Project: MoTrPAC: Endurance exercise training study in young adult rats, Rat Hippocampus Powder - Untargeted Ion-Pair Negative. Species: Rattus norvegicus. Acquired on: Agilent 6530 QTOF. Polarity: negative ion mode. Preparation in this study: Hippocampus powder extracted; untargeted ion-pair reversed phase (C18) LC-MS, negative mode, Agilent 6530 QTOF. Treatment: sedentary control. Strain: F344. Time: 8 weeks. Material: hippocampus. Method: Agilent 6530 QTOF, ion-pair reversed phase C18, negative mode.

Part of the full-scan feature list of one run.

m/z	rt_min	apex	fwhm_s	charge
626.874	0.13	9.6e2	19	-
574.960	0.23	1.0e3	6	-
59.015	0.28	3.9e3	10	-
310.202	0.30	1.9e3	6	-
596.958	0.35	1.3e3	35	-
616.925	0.37	1.5e3	17	-
574.950	0.37	1.2e3	17	-
550.891	0.40	1.0e3	11	-
634.884	0.43	1.3e3	27	-
732.917	0.43	1.0e3	9	-
234.976	0.45	1.1e3	21	-
722.952	0.47	9.7e2	11	-
618.916	0.48	9.9e2	20	-
440.969	0.53	1.1e3	17	-
708.880	0.57	1.2e3	9	-
558.957	0.63	9.8e2	4	-
616.923	0.72	1.5e3	18	-
716.938	0.73	1.1e3	7	-
476.960	0.73	1.0e3	15	-
692.908	0.73	9.5e2	8	-
576.928	0.77	9.7e2	12	-
622.972	0.80	1.1e3	37	-
492.942	0.82	1.1e3	10	-
628.870	0.82	1.0e3	31	-
616.933	0.85	1.4e3	11	-
540.968	0.88	1.2e3	34	-
684.980	1.00	3.6e3	5	-
1079.944	1.02	2.5e3	5	-
754.924	1.02	2.2e3	6	-
558.958	1.02	1.6e3	7	-
749.012	1.03	3.6e3	5	-
774.943	1.03	3.6e3	5	-
864.984	1.03	3.1e3	10	-
1037.935	1.03	2.4e3	12	1
1160.919	1.08	2.2e3	9	-
1144.942	1.08	1.6e3	7	-
870.944	1.10	4.3e3	4	-
856.966	1.10	4.2e3	4	-
397.004	1.10	4.1e3	4	-
1148.926	1.10	3.5e3	6	1
676.976	1.10	3.0e3	4	-
998.910	1.10	2.9e3	4	-
872.942	1.10	2.7e3	4	-
690.955	1.10	2.3e3	4	-
299.021	1.10	2.2e3	4	-
941.928	1.10	2.0e3	4	-
1035.958	1.10	1.8e3	5	-
1156.440	1.12	4.4e3	4	1
1146.938	1.12	4.4e3	9	-
1107.941	1.12	4.3e3	7	-
1031.928	1.12	4.1e3	5	-
1039.916	1.12	4.0e3	4	-
782.980	1.12	4.0e3	4	-
1009.025	1.12	3.8e3	4	-
1048.896	1.12	3.8e3	6	1
159.001	1.12	3.7e3	5	-
1139.400	1.12	3.7e3	4	-
1171.416	1.12	3.6e3	4	1
1074.432	1.12	3.6e3	6	1
1137.903	1.12	3.6e3	4	-
1082.422	1.12	3.5e3	5	2
942.862	1.12	3.4e3	4	-
1043.980	1.12	3.3e3	4	1
1090.413	1.12	3.3e3	4	-
1073.435	1.12	3.2e3	4	-
1081.419	1.12	3.2e3	4	-
536.955	1.12	3.1e3	4	-
1196.430	1.12	2.9e3	8	2
486.037	1.12	2.9e3	4	-
1040.845	1.12	2.9e3	4	-
1089.408	1.12	2.6e3	4	-
684.999	1.12	2.6e3	4	-
650.914	1.12	2.6e3	4	-
1065.444	1.12	2.5e3	4	2
1041.422	1.12	2.5e3	4	-
799.034	1.12	2.4e3	4	-
1165.927	1.12	2.4e3	4	-
1032.428	1.12	2.4e3	4	-
983.439	1.12	2.3e3	4	-
1192.910	1.12	2.0e3	11	-
1110.885	1.12	2.0e3	8	-
1040.417	1.12	2.0e3	4	-
846.017	1.13	4.1e3	4	-
982.935	1.13	4.0e3	4	-
1096.899	1.13	3.7e3	4	-
1122.425	1.13	3.3e3	4	-
934.941	1.13	3.2e3	4	-
950.914	1.13	3.0e3	4	-
602.989	1.13	2.9e3	8	-
748.896	1.13	2.8e3	4	-
748.034	1.13	2.7e3	4	-
1189.437	1.13	2.6e3	9	-
1106.440	1.13	2.5e3	5	1
1124.854	1.13	2.5e3	4	-
1188.387	1.13	2.5e3	6	-
1049.959	1.13	2.4e3	4	-
1145.896	1.13	2.1e3	7	-
1000.972	1.13	2.1e3	6	-
1058.450	1.13	1.9e3	4	-
881.038	1.15	2.3e3	5	-
717.026	1.15	1.8e3	5	-
1125.966	1.17	2.0e3	9	-
286.978	1.23	4.0e3	4	-
669.094	1.23	3.8e3	4	-
271.005	1.23	3.6e3	9	-
528.108	1.23	3.2e3	3	-
278.981	1.23	2.0e3	4	-
316.116	1.23	1.7e3	8	-
792.242	1.25	4.2e3	4	-
410.128	1.25	4.1e3	4	-
794.107	1.25	3.3e3	5	-
884.161	1.27	3.1e3	4	-
459.141	1.27	2.8e3	4	-
464.079	1.27	1.2e3	4	-
993.306	1.28	1.2e3	4	-
1156.403	1.30	4.2e3	3	-
601.202	1.30	4.0e3	4	-
726.218	1.30	3.5e3	4	-
466.125	1.30	2.6e3	8	-
470.134	1.30	2.5e3	4	-
789.228	1.30	1.5e3	4	-
645.246	1.30	1.4e3	4	-
857.291	1.30	1.3e3	6	-
664.304	1.30	1.3e3	4	-
1167.008	1.32	2.0e3	3	-
364.091	1.32	1.3e3	8	-
1073.394	1.33	3.7e3	6	1
669.338	1.33	2.9e3	5	-
800.407	1.33	1.2e3	4	-
738.325	1.33	1.1e3	4	-
407.201	1.35	3.1e3	5	-
1079.447	1.35	2.5e3	5	1
277.059	1.35	2.2e3	6	-
845.343	1.35	1.9e3	4	-
1057.418	1.35	1.5e3	5	-
539.197	1.35	1.4e3	5	-
670.265	1.35	1.2e3	5	-
561.224	1.35	1.0e3	4	-
628.177	1.35	9.5e2	4	-
796.285	1.37	1.8e3	4	-
283.114	1.37	1.6e3	4	-
353.097	1.38	2.7e3	4	-
430.151	1.38	1.5e3	5	-
627.263	1.40	2.7e3	5	-
397.115	1.40	1.3e3	6	-
448.093	1.42	4.2e3	4	-
867.256	1.42	4.1e3	4	1
265.027	1.42	4.1e3	4	-
454.147	1.42	3.4e3	4	-
909.303	1.42	3.3e3	4	-
1040.370	1.42	2.9e3	4	-
720.181	1.42	2.9e3	4	-
242.080	1.42	2.5e3	12	-
951.347	1.42	2.2e3	4	-
1092.366	1.42	2.1e3	4	-
496.195	1.42	1.9e3	4	-
684.190	1.42	1.8e3	4	-
820.279	1.42	1.3e3	5	-
78.960	1.43	4.3e3	14	-
1008.276	1.43	3.4e3	4	-
422.050	1.43	3.3e3	6	-
506.144	1.43	2.9e3	10	-
1050.320	1.43	2.8e3	4	-
694.139	1.43	2.7e3	5	-
617.148	1.43	2.5e3	5	-
553.121	1.43	2.3e3	5	-
1191.338	1.43	2.2e3	4	-
889.235	1.43	2.1e3	5	1
961.298	1.43	1.8e3	5	-
976.178	1.43	1.6e3	5	-
905.208	1.43	1.5e3	4	-
931.286	1.43	1.4e3	5	-
1046.226	1.43	1.3e3	4	-
847.186	1.43	1.3e3	5	-
633.122	1.43	1.3e3	5	-
611.142	1.43	1.3e3	8	-
1072.300	1.43	1.2e3	4	-
880.295	1.43	1.2e3	5	-
1187.253	1.43	1.1e3	4	-
780.149	1.43	1.0e3	4	-
853.210	1.43	9.5e2	9	-
1060.269	1.45	4.0e3	6	1
1018.222	1.45	3.7e3	6	-
899.187	1.45	3.6e3	5	1
758.167	1.45	3.2e3	6	-
835.160	1.45	3.1e3	5	-
982.995	1.45	2.5e3	26	-
1056.176	1.45	2.3e3	5	1
915.157	1.45	2.1e3	5	-
1082.252	1.45	2.0e3	5	-
1102.317	1.45	1.8e3	6	-
941.231	1.45	1.8e3	6	-
1159.245	1.45	1.7e3	5	-
716.121	1.45	1.7e3	4	-
1030.257	1.45	1.4e3	4	1
998.156	1.45	1.4e3	7	-
1197.191	1.45	1.3e3	5	-
774.140	1.45	1.3e3	6	-
857.141	1.45	1.3e3	5	-
1155.145	1.45	1.2e3	4	-
575.101	1.45	1.1e3	5	-
1040.204	1.47	2.8e3	6	-
1181.225	1.47	1.9e3	6	-
318.988	1.47	1.6e3	21	-
1062.188	1.47	1.5e3	6	-
1098.224	1.47	1.4e3	7	-
1078.157	1.47	1.4e3	5	-
1139.174	1.47	1.3e3	9	-
937.141	1.47	1.2e3	4	-
800.213	1.47	1.0e3	6	-
921.171	1.47	1.0e3	5	-
971.248	1.48	3.0e3	9	1
460.004	1.48	2.8e3	17	-
685.117	1.48	1.0e3	11	-
1092.200	1.50	3.1e3	11	1
830.230	1.50	2.1e3	12	1
689.210	1.50	1.8e3	9	-
669.144	1.50	1.8e3	11	-
1134.248	1.50	1.6e3	8	1
1150.216	1.50	1.5e3	9	-
951.182	1.52	3.8e3	10	1
925.107	1.52	3.6e3	13	1
746.135	1.52	3.6e3	12	1
1112.266	1.52	3.4e3	7	1
967.153	1.52	2.3e3	10	1
1108.171	1.52	2.1e3	11	1
826.136	1.52	2.0e3	10	1
790.099	1.52	1.8e3	16	-
993.232	1.52	1.4e3	7	-
973.164	1.52	1.3e3	15	-
1154.311	1.52	1.1e3	11	-
141.017	1.52	9.8e2	13	-
810.164	1.53	2.9e3	11	-
606.119	1.53	2.7e3	15	1
486.079	1.53	2.2e3	17	-
174.041	1.53	1.6e3	14	-
852.208	1.53	1.0e3	6	-
477.971	1.53	1.0e3	19	-
1169.192	1.55	4.1e3	12	1
784.089	1.55	3.7e3	14	-
931.116	1.55	2.5e3	16	-
989.134	1.55	1.9e3	8	-
1130.153	1.55	1.8e3	10	-
1192.171	1.55	1.5e3	12	-
1126.133	1.55	1.2e3	8	-
965.057	1.55	1.2e3	14	-
1104.076	1.55	1.0e3	12	-
1094.121	1.55	1.0e3	17	1
987.040	1.55	9.9e2	14	-
627.097	1.57	4.3e3	15	1
1149.126	1.57	3.2e3	11	1
643.070	1.57	2.8e3	13	-
1088.107	1.57	2.5e3	14	1
1127.145	1.57	2.2e3	12	1
943.074	1.57	1.3e3	14	-
1126.061	1.57	1.3e3	15	-
1064.027	1.57	1.2e3	14	-
802.057	1.57	1.2e3	13	-
1148.127	1.57	1.1e3	14	-
985.124	1.57	1.0e3	10	-
1193.090	1.57	1.0e3	13	-
1086.089	1.57	9.6e2	7	1
566.163	1.57	9.6e2	16	-
704.088	1.58	3.9e3	15	1
867.089	1.58	3.3e3	12	1
1066.123	1.58	3.1e3	14	-
601.021	1.58	3.0e3	15	-
1046.061	1.58	2.9e3	11	1
883.059	1.58	2.5e3	15	1
806.070	1.58	1.8e3	17	-
563.069	1.58	1.7e3	15	-
901.026	1.58	1.0e3	13	-
801.971	1.58	9.8e2	10	-
1191.174	1.60	4.0e3	13	-
986.125	1.60	3.6e3	12	1
726.070	1.60	3.1e3	14	-
1008.108	1.60	3.0e3	12	1
742.040	1.60	2.7e3	13	-
1030.090	1.60	2.2e3	11	-
1024.076	1.60	2.0e3	15	1
1110.089	1.60	1.4e3	16	-
314.030	1.60	1.2e3	12	-
1084.091	1.60	1.1e3	14	-
921.011	1.60	1.0e3	18	-
785.089	1.60	9.9e2	12	-
585.051	1.62	3.5e3	16	1
947.088	1.62	2.6e3	16	1
889.070	1.62	2.3e3	13	-
1165.097	1.62	2.2e3	10	-
1114.182	1.62	1.3e3	15	-
760.008	1.62	1.1e3	14	-
779.991	1.62	1.1e3	12	-
1072.135	1.63	2.5e3	14	1
1187.079	1.63	1.9e3	13	1
748.051	1.63	1.8e3	14	-
1171.108	1.63	1.8e3	13	-
1068.042	1.63	1.8e3	9	-
1106.075	1.63	1.7e3	10	-
969.069	1.63	1.5e3	16	-
1128.058	1.63	1.3e3	12	-
1086.012	1.63	9.9e2	11	-
1105.993	1.63	9.9e2	15	-
964.974	1.63	9.6e2	12	-
944.988	1.63	9.5e2	9	-
905.041	1.65	2.5e3	13	-
764.022	1.65	2.1e3	13	-
623.004	1.65	1.9e3	16	-
1062.025	1.65	1.9e3	14	-
770.034	1.65	1.4e3	10	-
985.036	1.65	9.5e2	13	-
607.033	1.67	2.3e3	17	-
383.098	1.67	2.1e3	11	-
927.024	1.67	1.8e3	15	-
1090.023	1.67	1.4e3	10	-
786.004	1.67	1.4e3	12	-
1041.041	1.67	1.4e3	13	-
1084.013	1.67	1.2e3	11	-
1052.070	1.67	1.1e3	15	-
649.080	1.67	1.1e3	18	-
953.102	1.67	1.0e3	16	-
1166.003	1.67	1.0e3	18	-
1101.982	1.67	9.8e2	11	-
239.937	1.68	2.9e3	14	-
466.014	1.68	1.6e3	21	-
481.987	1.70	1.5e3	14	-
982.021	1.71	2.5e3	43	-
243.063	1.71	2.4e3	8	-
644.983	1.71	1.3e3	16	-
807.985	1.71	1.1e3	13	-
948.999	1.71	1.0e3	11	-
148.044	1.75	2.5e3	8	-
311.044	1.75	1.0e3	4	-
145.062	1.76	1.3e3	17	-
491.018	1.78	1.2e3	10	-
114.934	1.78	1.2e3	18	-
111.021	1.80	2.9e3	9	-
375.135	1.80	1.6e3	8	-
488.010	1.80	1.3e3	8	-
477.066	1.81	1.1e3	7	-
573.017	1.81	9.9e2	7	-
374.992	1.81	9.8e2	26	-
319.983	1.81	9.6e2	15	-
388.037	1.83	1.2e3	8	-
230.047	1.85	2.0e3	9	-
565.994	1.85	1.1e3	12	-
645.996	1.85	1.1e3	11	-
563.997	1.85	1.0e3	11	-
233.022	1.85	9.5e2	6	-
141.017	1.86	2.4e3	12	-
194.906	1.86	1.2e3	34	-
474.969	1.86	1.1e3	18	-
574.947	1.88	2.0e3	6	-
470.039	1.88	1.6e3	9	-
381.011	1.88	1.5e3	29	-
456.995	1.88	1.2e3	19	-
143.992	1.88	1.2e3	7	-
556.973	1.90	2.3e3	8	-
480.986	1.90	1.6e3	27	-
638.978	1.93	1.3e3	17	-
939.999	1.93	9.9e2	26	-
538.996	1.95	1.3e3	16	-
554.991	1.95	1.3e3	6	-
955.972	1.96	2.9e3	47	-
1033.988	1.96	2.3e3	23	-
463.014	1.96	1.9e3	19	-
957.966	1.96	1.3e3	13	-
539.025	1.96	1.0e3	10	-
572.977	1.98	1.9e3	9	-
321.019	1.98	1.3e3	11	-
332.975	1.98	1.2e3	10	-
549.017	1.98	1.0e3	9	-
512.977	1.98	9.8e2	5	-
588.957	1.98	9.6e2	11	-
220.009	2.00	1.8e3	11	-
375.022	2.00	1.5e3	11	-
430.974	2.00	1.5e3	10	-
315.002	2.00	1.2e3	10	-
59.014	2.00	1.0e3	15	-
490.964	2.01	2.0e3	11	-
533.039	2.01	2.0e3	9	-
609.061	2.03	2.7e3	6	1
397.032	2.03	2.6e3	7	-
479.006	2.03	1.8e3	9	-
375.052	2.03	1.3e3	8	-
494.989	2.03	1.2e3	9	-
956.969	2.03	1.2e3	12	-
508.943	2.03	1.1e3	7	-
391.021	2.03	1.0e3	7	-
752.961	2.03	9.6e2	9	-
451.041	2.05	2.9e3	9	-
490.992	2.05	1.7e3	7	-
473.024	2.05	1.6e3	6	-
495.006	2.05	1.6e3	8	-
621.001	2.05	1.5e3	19	-
250.972	2.05	1.3e3	9	-
654.969	2.05	1.2e3	10	-
574.958	2.05	1.1e3	17	-
580.987	2.05	1.0e3	17	-
496.980	2.06	1.8e3	10	-
414.979	2.06	1.4e3	10	-
